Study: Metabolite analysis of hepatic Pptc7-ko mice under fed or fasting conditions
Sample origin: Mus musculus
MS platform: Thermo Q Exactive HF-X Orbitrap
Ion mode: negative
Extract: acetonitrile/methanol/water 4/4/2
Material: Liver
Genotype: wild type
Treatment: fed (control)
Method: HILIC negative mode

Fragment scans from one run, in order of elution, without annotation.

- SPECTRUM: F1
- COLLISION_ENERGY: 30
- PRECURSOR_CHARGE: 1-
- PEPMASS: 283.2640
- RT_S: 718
mz 282.9550 intensity 11
mz 283.2641 intensity 999
//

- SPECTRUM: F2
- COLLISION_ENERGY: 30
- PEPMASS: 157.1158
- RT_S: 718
mz 59.0127 intensity 999
//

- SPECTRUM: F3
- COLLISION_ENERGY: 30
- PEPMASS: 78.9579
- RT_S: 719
mz 78.9122 intensity 7
mz 78.9580 intensity 999
mz 79.0024 intensity 5
//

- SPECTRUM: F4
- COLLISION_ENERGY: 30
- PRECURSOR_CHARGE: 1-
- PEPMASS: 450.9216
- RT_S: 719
mz 59.0128 intensity 999
mz 156.9901 intensity 960
mz 254.9066 intensity 42
//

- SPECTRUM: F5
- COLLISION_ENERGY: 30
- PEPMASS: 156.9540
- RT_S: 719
mz 59.0127 intensity 999
//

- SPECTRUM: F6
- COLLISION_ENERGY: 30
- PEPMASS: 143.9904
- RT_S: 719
mz 57.9970 intensity 113
mz 61.9872 intensity 999
mz 64.0581 intensity 127
mz 128.1679 intensity 126
mz 141.8374 intensity 127
//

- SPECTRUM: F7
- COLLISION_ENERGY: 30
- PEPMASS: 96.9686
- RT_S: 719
mz 78.9580 intensity 999
mz 96.9686 intensity 238
//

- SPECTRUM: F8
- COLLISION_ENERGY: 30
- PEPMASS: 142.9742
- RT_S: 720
mz 59.0126 intensity 999
mz 61.0170 intensity 732
mz 64.0561 intensity 251
mz 91.0618 intensity 230
mz 101.0854 intensity 245
mz 116.0240 intensity 315
//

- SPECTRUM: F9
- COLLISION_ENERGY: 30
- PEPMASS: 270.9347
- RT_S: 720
mz 154.9464 intensity 999
mz 172.9571 intensity 882
mz 252.8698 intensity 123
//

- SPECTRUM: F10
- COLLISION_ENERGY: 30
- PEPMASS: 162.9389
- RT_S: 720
mz 61.9872 intensity 999
//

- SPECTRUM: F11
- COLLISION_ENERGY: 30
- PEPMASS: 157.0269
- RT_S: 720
mz 59.0127 intensity 999
//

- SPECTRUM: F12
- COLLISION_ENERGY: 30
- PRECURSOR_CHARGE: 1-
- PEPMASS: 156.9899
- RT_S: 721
mz 59.0127 intensity 999
//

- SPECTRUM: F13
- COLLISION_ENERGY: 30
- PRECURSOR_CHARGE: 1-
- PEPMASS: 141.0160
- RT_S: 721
mz 51.0065 intensity 43
mz 54.0029 intensity 42
mz 59.0127 intensity 999
mz 65.0164 intensity 47
mz 90.8739 intensity 39
//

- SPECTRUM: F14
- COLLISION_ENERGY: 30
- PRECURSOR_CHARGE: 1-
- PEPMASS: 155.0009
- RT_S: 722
mz 59.0127 intensity 999
//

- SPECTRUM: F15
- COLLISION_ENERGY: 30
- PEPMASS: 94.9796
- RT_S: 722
mz 76.9689 intensity 999
mz 94.9795 intensity 342
//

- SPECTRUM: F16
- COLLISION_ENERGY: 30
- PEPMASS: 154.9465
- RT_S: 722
mz 59.0128 intensity 999
mz 154.9465 intensity 187
//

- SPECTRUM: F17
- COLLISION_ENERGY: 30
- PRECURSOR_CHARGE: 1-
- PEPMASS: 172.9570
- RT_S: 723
mz 154.9465 intensity 999
mz 172.9572 intensity 142
//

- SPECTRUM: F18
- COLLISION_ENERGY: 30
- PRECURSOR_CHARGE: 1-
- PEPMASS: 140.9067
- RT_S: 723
mz 59.0127 intensity 999
//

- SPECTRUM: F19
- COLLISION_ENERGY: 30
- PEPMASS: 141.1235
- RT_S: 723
mz 59.0127 intensity 999
mz 65.0038 intensity 38
mz 106.1069 intensity 36
mz 128.0363 intensity 32
mz 129.1067 intensity 36
//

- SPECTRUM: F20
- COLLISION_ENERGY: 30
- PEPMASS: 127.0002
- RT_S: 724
mz 53.9193 intensity 88
mz 59.0127 intensity 999
mz 59.9022 intensity 92
mz 71.0152 intensity 119
//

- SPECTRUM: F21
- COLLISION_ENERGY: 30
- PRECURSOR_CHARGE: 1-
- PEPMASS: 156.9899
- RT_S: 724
mz 59.0127 intensity 999
//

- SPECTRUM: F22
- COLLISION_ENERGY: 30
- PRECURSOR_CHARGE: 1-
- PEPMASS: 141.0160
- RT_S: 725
mz 52.9722 intensity 42
mz 55.0635 intensity 37
mz 59.0127 intensity 999
mz 78.0443 intensity 40
//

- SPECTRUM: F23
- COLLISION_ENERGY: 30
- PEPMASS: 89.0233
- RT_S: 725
mz 66.9301 intensity 8
mz 71.0127 intensity 18
mz 87.0077 intensity 18
mz 89.0234 intensity 999
//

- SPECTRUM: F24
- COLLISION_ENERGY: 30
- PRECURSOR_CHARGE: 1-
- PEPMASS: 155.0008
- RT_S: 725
mz 59.0128 intensity 999
//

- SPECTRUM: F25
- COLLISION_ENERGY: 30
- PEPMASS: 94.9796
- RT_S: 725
mz 76.9690 intensity 999
mz 94.9796 intensity 342
//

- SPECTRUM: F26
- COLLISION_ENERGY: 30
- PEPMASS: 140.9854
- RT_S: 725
mz 59.0128 intensity 999
mz 72.0814 intensity 37
mz 92.6129 intensity 35
//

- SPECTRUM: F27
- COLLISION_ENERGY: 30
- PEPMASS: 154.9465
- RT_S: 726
mz 59.0127 intensity 999
mz 154.9465 intensity 190
//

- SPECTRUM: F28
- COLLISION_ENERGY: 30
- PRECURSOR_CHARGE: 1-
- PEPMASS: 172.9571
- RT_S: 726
mz 154.9464 intensity 999
mz 172.9571 intensity 140
//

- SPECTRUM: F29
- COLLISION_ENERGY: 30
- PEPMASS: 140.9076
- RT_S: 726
mz 59.0127 intensity 999
mz 85.8775 intensity 42
//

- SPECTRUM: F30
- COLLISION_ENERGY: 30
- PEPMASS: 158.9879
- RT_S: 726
mz 59.0127 intensity 999
mz 61.0169 intensity 56
//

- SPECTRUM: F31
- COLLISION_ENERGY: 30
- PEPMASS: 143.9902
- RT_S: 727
mz 58.6078 intensity 52
mz 61.9872 intensity 999
mz 136.7349 intensity 56
//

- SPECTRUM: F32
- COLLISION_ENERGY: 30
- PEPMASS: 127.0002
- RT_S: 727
mz 52.0426 intensity 80
mz 53.9879 intensity 77
mz 57.9287 intensity 78
mz 59.0127 intensity 999
mz 104.9236 intensity 90
//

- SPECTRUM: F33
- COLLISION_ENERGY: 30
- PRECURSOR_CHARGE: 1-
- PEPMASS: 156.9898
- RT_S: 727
mz 59.0128 intensity 999
//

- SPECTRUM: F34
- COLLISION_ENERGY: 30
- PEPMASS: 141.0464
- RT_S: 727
mz 53.8234 intensity 34
mz 53.9969 intensity 31
mz 54.1975 intensity 34
mz 57.6723 intensity 31
mz 59.0127 intensity 999
mz 65.6918 intensity 34
mz 77.5056 intensity 32
mz 85.8781 intensity 35
mz 107.2751 intensity 34
mz 132.1807 intensity 32
//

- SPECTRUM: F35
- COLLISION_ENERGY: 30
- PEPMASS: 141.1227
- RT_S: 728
mz 59.0127 intensity 999
mz 83.9404 intensity 37
mz 114.8530 intensity 36
mz 121.1025 intensity 32
//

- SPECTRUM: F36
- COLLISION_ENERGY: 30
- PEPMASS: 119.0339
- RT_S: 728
mz 50.0696 intensity 781
mz 55.9645 intensity 751
mz 59.0128 intensity 998
mz 119.0324 intensity 999
//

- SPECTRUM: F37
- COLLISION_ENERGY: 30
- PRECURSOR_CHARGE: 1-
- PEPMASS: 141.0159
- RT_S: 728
mz 58.1579 intensity 51
mz 59.0128 intensity 999
mz 62.4386 intensity 42
mz 73.5739 intensity 43
mz 75.6069 intensity 45
mz 105.5708 intensity 51
mz 138.0880 intensity 50
//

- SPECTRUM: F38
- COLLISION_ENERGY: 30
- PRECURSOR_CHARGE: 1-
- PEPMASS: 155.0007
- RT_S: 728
mz 59.0127 intensity 999
//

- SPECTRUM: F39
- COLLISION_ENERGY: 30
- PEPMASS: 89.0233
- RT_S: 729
mz 60.0787 intensity 8
mz 71.0127 intensity 30
mz 77.0335 intensity 8
mz 87.0077 intensity 24
mz 89.0234 intensity 999
//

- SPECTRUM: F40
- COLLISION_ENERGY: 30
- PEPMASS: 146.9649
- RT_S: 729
mz 61.9872 intensity 999
//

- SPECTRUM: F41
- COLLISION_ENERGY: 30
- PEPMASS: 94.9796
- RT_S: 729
mz 76.9689 intensity 999
mz 94.9795 intensity 343
//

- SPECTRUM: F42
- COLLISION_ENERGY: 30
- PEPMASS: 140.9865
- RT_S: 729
mz 59.0127 intensity 999
mz 91.9662 intensity 33
//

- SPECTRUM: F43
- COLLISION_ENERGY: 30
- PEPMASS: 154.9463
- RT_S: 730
mz 59.0127 intensity 999
mz 154.9465 intensity 192
//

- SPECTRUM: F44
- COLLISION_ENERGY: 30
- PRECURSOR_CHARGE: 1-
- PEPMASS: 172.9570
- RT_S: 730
mz 154.9465 intensity 999
mz 172.9571 intensity 138
//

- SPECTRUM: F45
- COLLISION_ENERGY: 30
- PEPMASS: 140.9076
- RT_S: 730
mz 59.0127 intensity 999
mz 85.8716 intensity 33
mz 134.1446 intensity 34
//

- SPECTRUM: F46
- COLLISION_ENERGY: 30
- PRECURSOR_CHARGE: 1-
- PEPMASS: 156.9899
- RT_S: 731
mz 59.0127 intensity 999
//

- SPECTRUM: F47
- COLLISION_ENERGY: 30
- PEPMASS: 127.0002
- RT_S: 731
mz 59.0127 intensity 999
mz 64.8924 intensity 90
mz 66.0882 intensity 97
mz 84.8843 intensity 88
//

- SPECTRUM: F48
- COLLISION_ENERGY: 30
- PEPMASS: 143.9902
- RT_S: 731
mz 58.4159 intensity 53
mz 61.9873 intensity 999
mz 74.2487 intensity 62
mz 77.4975 intensity 65
mz 120.3239 intensity 58
//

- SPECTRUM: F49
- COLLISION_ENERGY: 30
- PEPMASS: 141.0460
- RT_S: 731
mz 59.0127 intensity 999
mz 85.1034 intensity 39
mz 118.0041 intensity 38
mz 121.0952 intensity 38
//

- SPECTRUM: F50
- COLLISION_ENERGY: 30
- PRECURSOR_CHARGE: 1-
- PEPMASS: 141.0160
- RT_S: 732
mz 59.0127 intensity 999
mz 67.0711 intensity 47
mz 80.0277 intensity 39
mz 116.9609 intensity 49
//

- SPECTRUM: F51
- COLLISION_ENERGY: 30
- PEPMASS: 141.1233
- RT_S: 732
mz 50.5899 intensity 36
mz 51.3726 intensity 41
mz 59.0127 intensity 999
mz 61.8135 intensity 42
mz 63.5649 intensity 34
mz 64.1931 intensity 36
mz 70.9460 intensity 35
mz 95.6846 intensity 47
mz 105.3857 intensity 37
//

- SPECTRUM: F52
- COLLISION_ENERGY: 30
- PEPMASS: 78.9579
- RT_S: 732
mz 78.9126 intensity 8
mz 78.9178 intensity 9
mz 78.9580 intensity 999
//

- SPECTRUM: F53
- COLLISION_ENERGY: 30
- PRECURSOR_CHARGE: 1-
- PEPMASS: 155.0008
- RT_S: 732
mz 59.0127 intensity 999
//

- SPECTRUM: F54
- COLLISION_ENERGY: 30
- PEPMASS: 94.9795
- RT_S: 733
mz 76.9690 intensity 999
mz 94.9795 intensity 307
//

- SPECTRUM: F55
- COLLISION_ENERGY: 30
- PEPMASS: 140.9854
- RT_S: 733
mz 57.5647 intensity 30
mz 59.0127 intensity 999
mz 76.5521 intensity 35
mz 109.1637 intensity 34
mz 133.8841 intensity 37
//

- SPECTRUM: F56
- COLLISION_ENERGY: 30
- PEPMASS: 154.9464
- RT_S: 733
mz 59.0127 intensity 999
mz 154.9465 intensity 171
//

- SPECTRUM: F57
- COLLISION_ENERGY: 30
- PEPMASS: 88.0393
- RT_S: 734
mz 59.0127 intensity 13
mz 62.0474 intensity 8
mz 67.8874 intensity 9
mz 71.0127 intensity 10
mz 72.0903 intensity 9
mz 88.0393 intensity 999
//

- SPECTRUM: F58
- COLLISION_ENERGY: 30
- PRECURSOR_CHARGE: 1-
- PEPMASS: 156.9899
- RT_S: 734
mz 59.0127 intensity 999
//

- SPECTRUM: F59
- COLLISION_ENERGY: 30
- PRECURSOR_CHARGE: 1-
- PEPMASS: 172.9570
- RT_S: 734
mz 154.9465 intensity 999
mz 172.9571 intensity 140
//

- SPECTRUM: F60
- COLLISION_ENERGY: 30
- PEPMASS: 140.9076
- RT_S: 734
mz 59.0128 intensity 999
mz 121.0972 intensity 36
//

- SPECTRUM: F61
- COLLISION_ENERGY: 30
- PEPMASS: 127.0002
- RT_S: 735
mz 52.9753 intensity 111
mz 59.0128 intensity 999
mz 79.1014 intensity 104
mz 119.9995 intensity 106
//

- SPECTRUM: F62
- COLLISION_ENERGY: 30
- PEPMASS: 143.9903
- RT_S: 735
mz 61.9872 intensity 999
mz 115.9776 intensity 57
//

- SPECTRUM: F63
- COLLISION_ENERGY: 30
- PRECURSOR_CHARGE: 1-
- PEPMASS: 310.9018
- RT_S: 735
mz 232.9242 intensity 41
mz 274.8807 intensity 999
mz 292.8913 intensity 569
//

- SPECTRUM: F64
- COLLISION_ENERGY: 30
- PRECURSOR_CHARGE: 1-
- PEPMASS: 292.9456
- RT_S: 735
mz 232.9244 intensity 299
mz 274.8808 intensity 999
//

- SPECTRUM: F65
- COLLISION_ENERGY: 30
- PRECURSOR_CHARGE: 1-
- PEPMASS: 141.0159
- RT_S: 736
mz 51.8021 intensity 37
mz 59.0127 intensity 999
mz 66.8924 intensity 38
mz 74.6259 intensity 40
mz 85.1372 intensity 43
mz 85.5849 intensity 39
mz 89.7111 intensity 45
mz 95.6846 intensity 44
mz 107.4445 intensity 52
//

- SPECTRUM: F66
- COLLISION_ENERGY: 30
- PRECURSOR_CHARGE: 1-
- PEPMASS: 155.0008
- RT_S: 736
mz 59.0128 intensity 999
mz 136.9358 intensity 36
//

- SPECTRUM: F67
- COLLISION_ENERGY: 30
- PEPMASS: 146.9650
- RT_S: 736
mz 61.9873 intensity 999
//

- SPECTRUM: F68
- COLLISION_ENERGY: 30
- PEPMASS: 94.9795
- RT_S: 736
mz 76.9690 intensity 999
mz 94.9796 intensity 293
//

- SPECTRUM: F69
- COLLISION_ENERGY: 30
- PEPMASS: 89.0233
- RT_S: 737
mz 71.0127 intensity 28
mz 87.0076 intensity 13
mz 89.0233 intensity 999
//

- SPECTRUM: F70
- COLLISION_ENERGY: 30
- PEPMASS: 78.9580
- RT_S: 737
mz 78.9125 intensity 6
mz 78.9178 intensity 9
mz 78.9580 intensity 999
//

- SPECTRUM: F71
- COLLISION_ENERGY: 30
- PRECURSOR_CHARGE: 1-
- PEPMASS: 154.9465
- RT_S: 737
mz 59.0127 intensity 999
mz 136.9358 intensity 34
mz 154.9465 intensity 351
//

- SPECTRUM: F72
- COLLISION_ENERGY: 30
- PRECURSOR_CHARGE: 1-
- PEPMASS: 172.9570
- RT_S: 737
mz 154.9465 intensity 999
mz 172.9572 intensity 137
//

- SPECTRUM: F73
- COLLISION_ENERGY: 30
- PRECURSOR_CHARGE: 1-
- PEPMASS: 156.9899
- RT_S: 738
mz 59.0127 intensity 999
//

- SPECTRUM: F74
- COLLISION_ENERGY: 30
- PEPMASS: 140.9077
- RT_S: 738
mz 59.0127 intensity 999
mz 81.0059 intensity 30
mz 95.1293 intensity 31
//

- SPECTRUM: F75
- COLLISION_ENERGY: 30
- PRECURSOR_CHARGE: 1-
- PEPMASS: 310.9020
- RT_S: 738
mz 232.9242 intensity 40
mz 274.8808 intensity 999
mz 292.8913 intensity 561
//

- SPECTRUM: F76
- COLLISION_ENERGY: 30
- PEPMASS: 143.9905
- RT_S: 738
mz 59.9862 intensity 87
mz 61.9872 intensity 999
mz 108.8990 intensity 82
//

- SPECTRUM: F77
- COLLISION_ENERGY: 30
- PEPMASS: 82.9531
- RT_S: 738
mz 66.9581 intensity 34
mz 82.9531 intensity 999
//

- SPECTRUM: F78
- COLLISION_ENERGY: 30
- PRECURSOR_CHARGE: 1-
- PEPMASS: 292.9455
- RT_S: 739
mz 232.9243 intensity 272
mz 274.8807 intensity 999
//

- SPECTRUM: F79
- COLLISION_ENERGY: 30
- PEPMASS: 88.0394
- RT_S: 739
mz 52.9824 intensity 8
mz 67.9767 intensity 9
mz 88.0393 intensity 999
//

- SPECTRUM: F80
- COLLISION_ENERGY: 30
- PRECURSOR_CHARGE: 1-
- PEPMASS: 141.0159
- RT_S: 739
mz 50.4199 intensity 38
mz 52.1806 intensity 38
mz 59.0127 intensity 999
mz 67.2469 intensity 36
mz 75.1793 intensity 41
mz 82.2224 intensity 39
mz 127.8827 intensity 36
//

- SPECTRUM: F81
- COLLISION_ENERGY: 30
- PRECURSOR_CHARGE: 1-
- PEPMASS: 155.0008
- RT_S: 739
mz 59.0127 intensity 999
mz 136.9358 intensity 42
//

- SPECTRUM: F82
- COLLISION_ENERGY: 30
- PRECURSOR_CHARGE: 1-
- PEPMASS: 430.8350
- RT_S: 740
mz 314.8733 intensity 74
mz 412.8249 intensity 999
//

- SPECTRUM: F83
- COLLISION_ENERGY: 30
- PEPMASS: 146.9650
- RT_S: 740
mz 61.9872 intensity 999
mz 146.9653 intensity 42
//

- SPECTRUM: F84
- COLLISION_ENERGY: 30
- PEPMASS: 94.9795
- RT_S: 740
mz 76.9689 intensity 999
mz 94.9796 intensity 279
//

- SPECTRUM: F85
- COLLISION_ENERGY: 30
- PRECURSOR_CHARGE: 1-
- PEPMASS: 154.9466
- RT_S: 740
mz 59.0128 intensity 999
mz 136.9358 intensity 37
mz 154.9465 intensity 392
//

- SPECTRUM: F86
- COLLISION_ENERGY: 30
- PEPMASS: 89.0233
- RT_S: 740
mz 71.0127 intensity 25
mz 87.0076 intensity 22
mz 89.0233 intensity 999
//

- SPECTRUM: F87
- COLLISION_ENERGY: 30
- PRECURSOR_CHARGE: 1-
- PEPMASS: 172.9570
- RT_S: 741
mz 154.9465 intensity 999
mz 172.9571 intensity 132
//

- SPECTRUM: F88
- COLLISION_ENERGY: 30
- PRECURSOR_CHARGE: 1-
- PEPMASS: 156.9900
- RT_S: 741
mz 59.0127 intensity 999
//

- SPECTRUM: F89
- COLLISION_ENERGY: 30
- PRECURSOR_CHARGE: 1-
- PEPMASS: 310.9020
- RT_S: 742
mz 274.8808 intensity 999
mz 292.8913 intensity 576
//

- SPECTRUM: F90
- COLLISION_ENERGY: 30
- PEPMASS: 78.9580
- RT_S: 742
mz 78.9177 intensity 10
mz 78.9579 intensity 999
//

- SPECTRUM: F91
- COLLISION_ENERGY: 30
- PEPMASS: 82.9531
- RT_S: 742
mz 66.9582 intensity 35
mz 82.9531 intensity 999
//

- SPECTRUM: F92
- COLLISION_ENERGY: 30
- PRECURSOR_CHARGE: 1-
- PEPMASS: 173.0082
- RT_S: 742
mz 154.9465 intensity 999
//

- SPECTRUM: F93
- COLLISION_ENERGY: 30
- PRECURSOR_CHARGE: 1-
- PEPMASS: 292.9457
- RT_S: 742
mz 232.9243 intensity 237
mz 274.8807 intensity 999
//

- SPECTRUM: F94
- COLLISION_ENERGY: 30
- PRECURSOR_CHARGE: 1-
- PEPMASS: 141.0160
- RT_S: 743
mz 55.6340 intensity 41
mz 59.0127 intensity 999
mz 90.4134 intensity 41
mz 111.7748 intensity 42
mz 116.8908 intensity 42
//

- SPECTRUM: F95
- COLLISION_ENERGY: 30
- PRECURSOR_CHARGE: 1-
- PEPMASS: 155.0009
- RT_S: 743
mz 59.0127 intensity 999
mz 136.9358 intensity 46
//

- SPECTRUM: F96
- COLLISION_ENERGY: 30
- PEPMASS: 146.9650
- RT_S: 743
mz 61.9873 intensity 999
//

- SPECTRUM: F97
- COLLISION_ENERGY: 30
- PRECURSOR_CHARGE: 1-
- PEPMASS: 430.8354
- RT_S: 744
mz 314.8732 intensity 50
mz 412.8247 intensity 999
//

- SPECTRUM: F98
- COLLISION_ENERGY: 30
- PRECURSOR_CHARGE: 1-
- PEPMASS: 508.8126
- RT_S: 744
mz 227.0667 intensity 18
mz 392.8087 intensity 10
mz 412.8248 intensity 48
mz 490.8020 intensity 342
mz 508.8125 intensity 999
//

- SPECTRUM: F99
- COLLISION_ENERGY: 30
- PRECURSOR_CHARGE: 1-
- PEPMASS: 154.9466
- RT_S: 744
mz 59.0127 intensity 999
mz 136.9358 intensity 46
mz 154.9464 intensity 451
//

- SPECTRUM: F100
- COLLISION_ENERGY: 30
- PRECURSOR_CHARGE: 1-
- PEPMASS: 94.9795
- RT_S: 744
mz 76.9689 intensity 999
mz 94.9796 intensity 299
//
